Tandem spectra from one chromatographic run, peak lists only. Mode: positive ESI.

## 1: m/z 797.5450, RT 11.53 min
- 89.0604: 300
- 133.0868: 483
- 519.2919: 1000

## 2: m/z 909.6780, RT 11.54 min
- 909.5479: 7
- 909.6476: 1000
- 909.7433: 21

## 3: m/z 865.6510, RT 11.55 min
- 865.5214: 5
- 865.6216: 1000
- 865.7159: 19

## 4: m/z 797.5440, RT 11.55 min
- 89.0602: 383
- 133.0866: 548
- 177.1128: 304
- 519.2934: 1000
- 520.2974: 298

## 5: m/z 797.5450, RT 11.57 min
- 519.2936: 1000
- 520.2968: 321

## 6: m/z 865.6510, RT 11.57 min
- 797.5169: 1000
- 798.5191: 546
- 799.5219: 161
- 819.5014: 71
- 820.4919: 61

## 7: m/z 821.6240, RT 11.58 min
- 820.5493: 10
- 821.3796: 9
- 821.4179: 6
- 821.4575: 16
- 821.5949: 1000

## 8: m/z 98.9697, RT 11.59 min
- 62.9994: 388
- 76.0878: 385
- 80.9743: 1000
- 84.0239: 410
- 93.0655: 771

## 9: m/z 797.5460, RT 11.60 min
- 184.0738: 907
- 185.0763: 76
- 396.2451: 121
- 519.2855: 170
- 778.5349: 1000
- 779.5391: 607
- 780.5421: 194

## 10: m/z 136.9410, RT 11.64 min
- 80.9743: 185
- 98.9618: 323
- 98.9848: 1000

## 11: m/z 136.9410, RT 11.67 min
- 80.9738: 198
- 98.9618: 263
- 98.9848: 1000

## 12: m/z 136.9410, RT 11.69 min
- 80.9738: 173
- 98.9619: 308
- 98.9847: 1000

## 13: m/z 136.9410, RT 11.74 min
- 80.9742: 187
- 98.9621: 241
- 98.9848: 1000

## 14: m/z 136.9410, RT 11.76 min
- 80.9740: 206
- 98.9619: 346
- 98.9847: 1000

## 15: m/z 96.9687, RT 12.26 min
- 80.9749: 1000
- 81.0406: 87
- 92.0363: 61
- 94.3840: 74

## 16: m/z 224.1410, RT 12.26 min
- 79.0542: 71
- 93.0705: 290
- 97.9697: 78
- 101.9513: 50
- 121.0660: 305
- 141.9600: 46
- 165.0555: 1000
- 166.0586: 67
- 167.9135: 74

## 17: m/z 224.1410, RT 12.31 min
- 58.0654: 49
- 79.0555: 42
- 93.0700: 331
- 97.9707: 128
- 119.0481: 51
- 121.0652: 286
- 122.0680: 41
- 141.9604: 55
- 165.0545: 1000
- 165.9116: 42
- 166.0592: 85
- 167.9119: 82
- 190.9316: 46

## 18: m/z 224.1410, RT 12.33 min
- 79.0529: 74
- 91.0537: 42
- 93.0704: 433
- 97.9680: 86
- 101.9504: 59
- 119.0489: 64
- 121.0659: 319
- 141.9590: 67
- 165.0551: 1000
- 166.0564: 120
- 167.9120: 101

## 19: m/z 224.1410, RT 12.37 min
- 79.0533: 91
- 93.0705: 347
- 97.9678: 100
- 101.9510: 44
- 119.0493: 56
- 121.0653: 297
- 141.9589: 65
- 149.9002: 42
- 165.0549: 1000
- 165.9150: 56
- 166.0608: 97
- 167.9126: 100

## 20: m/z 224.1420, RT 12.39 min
- 58.0656: 57
- 79.0560: 75
- 93.0702: 404
- 97.9703: 90
- 119.0489: 53
- 121.0646: 355
- 141.9569: 81
- 165.0551: 1000
- 165.9136: 49
- 166.0587: 140
- 167.9133: 102

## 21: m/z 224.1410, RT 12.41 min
- 79.0556: 95
- 93.0705: 427
- 97.9687: 90
- 101.9527: 41
- 119.0496: 74
- 121.0656: 336
- 141.9585: 42
- 165.0547: 1000
- 165.9122: 60
- 166.0598: 110
- 167.9113: 95

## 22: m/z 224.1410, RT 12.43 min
- 58.0651: 58
- 79.0550: 92
- 93.0710: 382
- 97.9679: 106
- 113.9636: 43
- 119.0510: 56
- 121.0652: 353
- 141.9575: 67
- 165.0553: 1000
- 165.9132: 42
- 166.0568: 116
- 167.9113: 77

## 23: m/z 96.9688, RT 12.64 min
- 62.9600: 48
- 76.2929: 47
- 80.9738: 1000

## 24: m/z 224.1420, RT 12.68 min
- 79.0550: 121
- 93.0700: 332
- 97.9690: 116
- 101.9508: 83
- 121.0651: 265
- 138.9720: 43
- 141.9606: 72
- 165.0556: 1000
- 166.0594: 84
- 167.9126: 60

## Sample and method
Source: Camellia sinensis
Material: green tea
Dataset: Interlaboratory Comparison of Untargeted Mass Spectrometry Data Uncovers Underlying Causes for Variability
